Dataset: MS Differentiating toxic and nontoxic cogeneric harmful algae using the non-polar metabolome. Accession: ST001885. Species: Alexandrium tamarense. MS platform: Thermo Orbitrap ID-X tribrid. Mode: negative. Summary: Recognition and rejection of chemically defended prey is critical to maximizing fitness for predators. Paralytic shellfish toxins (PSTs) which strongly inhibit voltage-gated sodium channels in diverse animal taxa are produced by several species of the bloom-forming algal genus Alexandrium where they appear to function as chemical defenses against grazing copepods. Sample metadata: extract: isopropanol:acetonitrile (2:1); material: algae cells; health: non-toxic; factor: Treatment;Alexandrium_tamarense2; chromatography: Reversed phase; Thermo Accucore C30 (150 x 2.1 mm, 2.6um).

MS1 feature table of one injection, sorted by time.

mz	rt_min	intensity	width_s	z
174.829	2.23	3.6e5	3	-
172.832	2.23	3.4e5	3	-
703.338	2.23	3.3e5	3	-
489.278	2.23	2.6e5	3	-
754.519	2.23	2.0e5	3	-
365.236	2.24	7.9e5	3	-
816.512	2.24	6.7e5	4	-
711.231	2.24	5.0e5	4	-
782.439	2.24	4.3e5	3	-
907.510	2.24	3.5e5	8	-
573.356	2.24	3.2e5	5	-
503.352	2.25	6.5e5	7	-
1756.115	2.25	6.4e5	3	1
231.932	2.25	5.2e5	10	-
797.473	2.25	4.9e5	4	-
758.439	2.25	3.2e5	3	-
699.195	2.26	7.7e5	4	1
277.218	2.26	6.5e5	4	-
603.430	2.26	5.3e5	6	-
685.398	2.26	4.9e5	4	-
567.299	2.26	2.6e5	4	-
769.454	2.26	2.3e5	2	-
720.490	2.27	1.0e6	4	-
641.406	2.27	5.7e5	3	-
912.935	2.27	5.7e5	8	-
625.341	2.27	5.3e5	4	-
723.417	2.27	5.2e5	3	-
825.443	2.27	3.9e5	3	-
883.578	2.27	3.6e5	4	-
505.391	2.27	3.2e5	6	-
367.321	2.27	3.1e5	7	-
420.289	2.27	6.6e5	4	-
544.296	2.27	3.8e5	2	-
501.336	2.27	3.7e5	7	-
628.451	2.27	3.4e5	21	-
435.348	2.27	3.4e5	6	-
466.399	2.27	2.6e5	3	-
667.409	2.28	1.2e6	4	2
430.318	2.28	1.2e6	4	-
629.322	2.28	8.1e5	4	-
285.244	2.28	5.6e5	6	-
569.348	2.28	4.7e5	2	-
685.490	2.28	2.8e5	10	-
853.569	2.28	2.7e5	6	-
811.522	2.28	2.5e5	3	-
655.479	2.29	1.0e6	17	-
1017.543	2.29	7.0e5	4	1
1335.827	2.29	5.4e5	3	1
740.504	2.29	2.8e5	4	-
853.605	2.29	2.7e5	6	-
827.459	2.30	1.1e6	6	1
593.346	2.30	5.6e5	3	-
471.333	2.30	3.3e5	4	-
754.519	2.30	2.9e5	5	-
663.448	2.30	2.6e5	4	-
829.475	2.31	1.1e6	7	1
542.416	2.31	8.7e5	9	-
343.285	2.31	6.6e5	6	-
735.505	2.31	5.0e5	19	-
524.360	2.31	4.6e5	6	-
712.509	2.31	4.0e5	19	-
447.297	2.31	3.8e5	3	-
628.487	2.31	3.7e5	9	-
536.405	2.31	3.2e5	6	-
805.547	2.31	2.6e5	4	-
791.532	2.31	2.4e5	6	-
678.503	2.31	2.4e5	4	-
657.494	2.31	2.3e5	5	-
327.127	2.32	1.3e6	3	-
655.338	2.32	1.1e6	2	1
643.421	2.32	9.5e5	3	1
839.589	2.32	3.6e5	18	-
768.535	2.32	3.6e5	7	-
517.368	2.32	3.6e5	9	-
727.537	2.32	3.3e5	6	-
550.421	2.32	3.0e5	10	-
643.479	2.32	2.8e5	6	-
899.460	2.32	2.7e5	3	-
1025.489	2.32	2.6e5	6	-
643.434	2.32	2.4e5	4	-
909.631	2.32	2.1e5	5	-
861.468	2.33	1.1e6	5	1
887.484	2.33	5.7e5	4	-
656.333	2.33	4.4e5	2	-
962.932	2.33	4.2e5	4	-
744.441	2.33	3.1e5	3	-
875.520	2.34	1.2e6	4	1
877.499	2.34	7.9e5	3	-
757.435	2.34	6.7e5	6	1
781.435	2.34	6.2e5	3	-
619.361	2.34	5.2e5	3	-
708.423	2.34	5.2e5	9	-
531.383	2.34	5.2e5	10	-
667.421	2.34	3.6e5	3	-
715.404	2.35	1.1e6	4	2
383.353	2.35	8.8e5	6	-
441.386	2.35	5.7e5	4	-
170.833	2.35	5.0e5	3	-
851.626	2.35	3.1e5	4	-
743.438	2.36	4.7e5	5	-
